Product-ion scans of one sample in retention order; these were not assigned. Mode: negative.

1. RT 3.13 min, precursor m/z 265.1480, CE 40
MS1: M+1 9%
53.0384, 417
96.9591, 9833
205.8655, 455
265.1480, 9999

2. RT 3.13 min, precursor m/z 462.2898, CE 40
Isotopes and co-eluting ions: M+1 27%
121.9542, 5815
140.8909, 866
233.1795, 809
301.7958, 2107
311.2963, 5380
462.2888, 9999

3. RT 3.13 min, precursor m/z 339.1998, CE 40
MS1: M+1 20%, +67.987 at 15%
54.9766, 507
71.0825, 501
183.0116, 3215
187.1109, 590
209.8148, 661
301.7923, 982
339.2003, 9999

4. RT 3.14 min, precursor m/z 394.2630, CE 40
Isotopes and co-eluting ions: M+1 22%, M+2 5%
59.0126, 1249
61.9870, 9999
98.0645, 936
301.7809, 1159

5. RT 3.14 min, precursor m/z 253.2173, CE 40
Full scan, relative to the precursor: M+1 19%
110.9340, 191
253.2173, 9999

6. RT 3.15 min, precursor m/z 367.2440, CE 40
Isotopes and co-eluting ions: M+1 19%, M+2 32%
59.0129, 5488
62.8853, 5307
152.1223, 4794
301.7833, 9999
342.3629, 5307

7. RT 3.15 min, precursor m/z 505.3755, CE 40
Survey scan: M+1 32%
59.0126, 9999
67.7363, 911
73.3653, 1020
74.2718, 961
78.8307, 873
301.7820, 1529

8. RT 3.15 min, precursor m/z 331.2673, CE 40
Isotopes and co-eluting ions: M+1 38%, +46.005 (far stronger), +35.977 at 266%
51.9459, 602
76.9687, 857
121.1334, 624
295.2481, 1218
301.7955, 1546
313.2583, 1440
331.2673, 9999

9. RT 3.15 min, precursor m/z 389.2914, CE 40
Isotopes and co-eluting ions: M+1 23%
59.0127, 9999
78.8006, 2668
85.0753, 2544
86.8479, 2425
87.5338, 2481
94.0616, 3012
107.4562, 2788

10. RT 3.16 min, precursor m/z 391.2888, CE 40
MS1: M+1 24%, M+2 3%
59.0126, 9999

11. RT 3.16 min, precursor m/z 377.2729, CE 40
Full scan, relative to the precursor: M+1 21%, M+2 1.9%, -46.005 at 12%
55.1049, 4448
136.2078, 3916
220.2544, 3908
288.6984, 4299
301.7898, 9999

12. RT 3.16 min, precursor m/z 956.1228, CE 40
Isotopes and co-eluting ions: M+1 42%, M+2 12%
210.9466, 3752
257.0420, 3540
301.7866, 9999
330.8028, 3613
894.3346, 3964
936.8654, 4506

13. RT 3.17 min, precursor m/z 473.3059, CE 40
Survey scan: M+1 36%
54.9333, 525
61.9874, 1079
149.0961, 9052
301.7959, 868
311.2018, 2722
323.2010, 2563
325.3272, 511
408.3173, 581
473.3060, 9999

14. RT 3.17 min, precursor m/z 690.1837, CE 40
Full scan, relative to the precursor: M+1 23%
126.9819, 872
139.0134, 1042
255.2330, 9574
301.8040, 1697
441.9082, 987
580.2125, 9999

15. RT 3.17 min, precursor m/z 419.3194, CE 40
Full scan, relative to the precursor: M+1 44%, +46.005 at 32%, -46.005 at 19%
51.5849, 2646
59.0128, 9999
75.4416, 3432
99.7626, 2900
112.1863, 3818
126.2831, 3191
129.2314, 3286
165.6763, 2934
301.7975, 3545
306.3606, 3603

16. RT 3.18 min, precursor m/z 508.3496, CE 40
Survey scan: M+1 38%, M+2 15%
61.9872, 9999
63.0454, 3271
67.9487, 2451
130.8675, 2452
180.8021, 2435
266.7635, 2807
301.7933, 5512

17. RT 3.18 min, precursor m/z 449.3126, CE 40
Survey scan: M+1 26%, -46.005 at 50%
57.0553, 5165
295.9177, 6308
301.7949, 9999
430.3688, 6269

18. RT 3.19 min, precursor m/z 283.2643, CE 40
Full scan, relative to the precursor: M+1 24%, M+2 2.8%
283.1876, 62
283.2642, 9999
283.3372, 56

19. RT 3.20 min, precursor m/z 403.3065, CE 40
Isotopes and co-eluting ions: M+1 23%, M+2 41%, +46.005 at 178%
138.0171, 7641
301.7931, 9999
358.7396, 5444
403.3099, 6913

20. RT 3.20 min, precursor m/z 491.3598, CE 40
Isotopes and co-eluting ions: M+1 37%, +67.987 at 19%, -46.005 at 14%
74.0259, 9457
138.8335, 7358
170.1985, 9999
293.1788, 8383

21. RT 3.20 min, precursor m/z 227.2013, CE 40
115.9028, 696
148.9859, 604
196.0663, 770
227.2014, 9999

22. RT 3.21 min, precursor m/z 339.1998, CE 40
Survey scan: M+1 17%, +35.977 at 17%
129.0023, 682
149.1848, 503
164.9617, 497
183.0112, 4243
301.8009, 1095
339.1994, 9999

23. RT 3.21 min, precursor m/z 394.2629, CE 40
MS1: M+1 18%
59.0126, 762
61.9871, 9999
140.1778, 575
169.9773, 629
197.9436, 698
301.7953, 1027

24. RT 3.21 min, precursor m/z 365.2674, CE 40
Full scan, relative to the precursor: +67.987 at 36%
59.0127, 2942
69.0515, 1280
114.1298, 1105
129.9670, 1258
209.1995, 1222
213.7810, 1049
221.1573, 1249
283.2645, 9999
290.1208, 1327
301.7806, 2123
331.7145, 1155
365.2717, 2124

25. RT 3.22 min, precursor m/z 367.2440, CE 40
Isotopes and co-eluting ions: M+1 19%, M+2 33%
53.0271, 2910
202.9879, 4755
261.3109, 3708
301.8002, 9999

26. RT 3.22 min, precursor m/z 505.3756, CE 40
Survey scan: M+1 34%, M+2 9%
59.0126, 9999
301.7774, 863
373.7338, 798
409.8976, 861

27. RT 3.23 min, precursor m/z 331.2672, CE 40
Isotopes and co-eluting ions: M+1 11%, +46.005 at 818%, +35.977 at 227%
58.0231, 479
183.9951, 520
215.8394, 809
226.8409, 581
295.2452, 1016
301.7726, 526
301.8059, 1111
313.2564, 1710
331.2674, 9999

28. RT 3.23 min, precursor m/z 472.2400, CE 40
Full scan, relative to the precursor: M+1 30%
61.9871, 9999
71.9426, 1556
87.9972, 1589
126.8894, 1964
301.7896, 2676
361.4007, 1733

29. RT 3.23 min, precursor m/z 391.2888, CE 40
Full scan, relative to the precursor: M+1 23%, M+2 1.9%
59.0125, 9999

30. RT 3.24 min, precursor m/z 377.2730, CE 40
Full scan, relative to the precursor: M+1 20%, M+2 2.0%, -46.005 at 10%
52.0257, 4521
290.7258, 4206
301.7769, 9999
301.8102, 8251

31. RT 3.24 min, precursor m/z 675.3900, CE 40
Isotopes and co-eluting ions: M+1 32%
53.9301, 1515
61.9872, 9999
123.0639, 1483
201.0736, 1344
301.7772, 2109
464.2815, 1313

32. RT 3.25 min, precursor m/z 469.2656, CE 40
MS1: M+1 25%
62.0738, 2732
67.9872, 2484
162.0910, 2846
203.2519, 3086
301.7731, 3020
301.8057, 3278
391.2345, 9999
409.2444, 5322

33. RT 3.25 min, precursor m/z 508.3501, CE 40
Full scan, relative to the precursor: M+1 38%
61.9873, 9999
102.0513, 2895
131.9491, 2910
203.9254, 2531
214.2444, 2477
301.7824, 5942
301.8164, 3835
381.1879, 2673

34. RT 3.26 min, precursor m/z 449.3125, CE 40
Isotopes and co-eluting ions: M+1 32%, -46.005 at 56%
99.0541, 4804
114.0085, 5180
143.1842, 4719
181.0884, 5873
282.0797, 6298
301.7964, 9999

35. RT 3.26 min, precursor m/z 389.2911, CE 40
59.0126, 9999
118.0871, 2458
250.2765, 2822
301.7837, 3769
357.7397, 2293

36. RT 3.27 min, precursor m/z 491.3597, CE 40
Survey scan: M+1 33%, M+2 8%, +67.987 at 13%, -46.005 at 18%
116.8945, 6240
274.7230, 6083
301.7894, 9999
320.8783, 6703

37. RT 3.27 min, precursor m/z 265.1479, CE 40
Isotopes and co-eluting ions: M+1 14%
96.9590, 9999
255.1719, 399
265.1482, 8315

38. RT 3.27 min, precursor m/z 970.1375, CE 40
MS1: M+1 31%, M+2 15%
82.8850, 7655
242.1754, 9999
436.5371, 7758
626.2535, 7470

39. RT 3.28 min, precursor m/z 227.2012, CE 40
57.0335, 1008
63.0497, 699
101.1166, 700
208.8012, 793
227.2019, 9999

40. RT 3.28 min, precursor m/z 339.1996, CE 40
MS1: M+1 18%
97.8942, 659
101.0814, 564
153.0997, 581
183.0112, 2934
301.7810, 1445
339.1998, 9999

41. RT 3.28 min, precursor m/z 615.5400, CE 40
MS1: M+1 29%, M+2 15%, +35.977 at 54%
59.3938, 1539
67.3604, 1544
73.5868, 1791
107.4581, 1863
132.3775, 1982
134.5593, 1771
251.6445, 1980
283.2648, 9999
301.7973, 2463
315.0806, 2478
315.5448, 2345

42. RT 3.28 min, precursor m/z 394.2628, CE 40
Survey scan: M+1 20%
59.0127, 2370
61.9870, 9999
301.7899, 1525
346.7215, 863

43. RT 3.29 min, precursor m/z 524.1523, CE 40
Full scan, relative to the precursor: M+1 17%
61.0654, 1673
88.0024, 1428
92.1072, 1509
172.8029, 1512
175.1119, 1980
184.8839, 1728
199.1694, 9999
301.7922, 2966
408.9559, 1474

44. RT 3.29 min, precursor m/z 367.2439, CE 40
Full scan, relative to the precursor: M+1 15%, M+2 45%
52.9857, 4628
190.0789, 5317
301.7900, 9999

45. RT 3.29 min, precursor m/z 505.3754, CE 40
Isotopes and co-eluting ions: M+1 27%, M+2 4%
59.0125, 9999
144.1600, 661
301.8017, 1324
445.3577, 1030

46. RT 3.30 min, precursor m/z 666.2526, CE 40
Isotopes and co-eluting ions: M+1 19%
66.1000, 3606
196.1506, 3484
265.2545, 9999
301.7933, 7846
309.2453, 9647
311.9751, 3737
327.2526, 6889

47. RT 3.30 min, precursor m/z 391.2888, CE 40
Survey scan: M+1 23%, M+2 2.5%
59.0126, 9999
331.2682, 202

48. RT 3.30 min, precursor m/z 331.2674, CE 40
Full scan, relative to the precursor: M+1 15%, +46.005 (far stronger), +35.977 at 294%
50.0627, 428
112.0516, 454
127.0008, 502
130.1197, 523
169.2005, 471
236.7820, 501
295.2462, 1278
301.7806, 812
313.2589, 1315
331.2676, 9999

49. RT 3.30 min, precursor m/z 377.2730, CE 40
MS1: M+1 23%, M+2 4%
58.9432, 5297
73.8784, 5039
232.8640, 5761
301.7822, 9999

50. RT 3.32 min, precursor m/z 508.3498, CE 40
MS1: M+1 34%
61.9870, 9999
301.7768, 3423
301.8103, 3645
441.2505, 2326

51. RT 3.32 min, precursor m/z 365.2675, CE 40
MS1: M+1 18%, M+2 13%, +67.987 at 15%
59.0127, 2331
83.9553, 827
123.9618, 960
163.8302, 853
283.2641, 9999
301.7962, 1400
365.2674, 2418

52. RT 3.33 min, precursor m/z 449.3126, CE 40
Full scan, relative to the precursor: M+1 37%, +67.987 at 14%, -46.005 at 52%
90.9890, 6030
135.0767, 7514
154.9656, 7953
154.9795, 6664
301.7889, 9999
351.4141, 7177

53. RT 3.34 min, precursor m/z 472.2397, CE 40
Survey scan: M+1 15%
56.8100, 1321
61.9871, 9999
62.8196, 1532
80.5293, 1416
95.8531, 1786
134.3370, 1465
239.6954, 1356
301.7841, 2636
372.1423, 1636

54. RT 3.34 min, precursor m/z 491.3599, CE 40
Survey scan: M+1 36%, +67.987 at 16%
172.0956, 6059
292.1907, 5854
301.7948, 9999
354.0365, 6025
480.7280, 6327

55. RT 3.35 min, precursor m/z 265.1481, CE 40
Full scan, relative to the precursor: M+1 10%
96.9589, 9999
177.8261, 637
206.1454, 478
265.1481, 8783

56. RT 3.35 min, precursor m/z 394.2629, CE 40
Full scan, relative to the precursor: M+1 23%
59.0125, 1550
61.9871, 9999
192.8294, 966
231.7548, 754
250.8665, 869
252.2080, 848
301.7804, 894

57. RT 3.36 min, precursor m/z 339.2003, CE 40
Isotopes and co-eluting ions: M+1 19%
179.2293, 818
183.0117, 3330
301.7992, 894
339.2001, 9999

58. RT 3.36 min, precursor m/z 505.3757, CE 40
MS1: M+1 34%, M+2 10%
59.0126, 9999
244.9912, 668
301.7859, 1276
445.3539, 900

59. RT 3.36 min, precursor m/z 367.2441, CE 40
59.0125, 7976
86.0210, 7252
95.9096, 6750
108.8974, 6793
217.0028, 7392
288.1525, 7334
301.7881, 9999

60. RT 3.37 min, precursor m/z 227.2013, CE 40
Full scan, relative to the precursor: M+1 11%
57.0333, 1148
57.9477, 929
95.9900, 928
136.8636, 785
182.0795, 787
227.2013, 9999

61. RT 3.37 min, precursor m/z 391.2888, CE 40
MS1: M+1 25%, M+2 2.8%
59.0126, 9999

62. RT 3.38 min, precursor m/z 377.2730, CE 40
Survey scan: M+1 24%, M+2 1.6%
276.1768, 7016
301.7945, 9999

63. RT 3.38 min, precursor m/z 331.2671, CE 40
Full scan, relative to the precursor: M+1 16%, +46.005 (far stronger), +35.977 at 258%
60.9739, 633
147.8556, 522
248.8162, 582
295.2483, 698
301.7968, 641
313.2575, 1852
331.2675, 9999

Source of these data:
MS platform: Thermo Q Exactive HF hybrid Orbitrap
Run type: blank
Title: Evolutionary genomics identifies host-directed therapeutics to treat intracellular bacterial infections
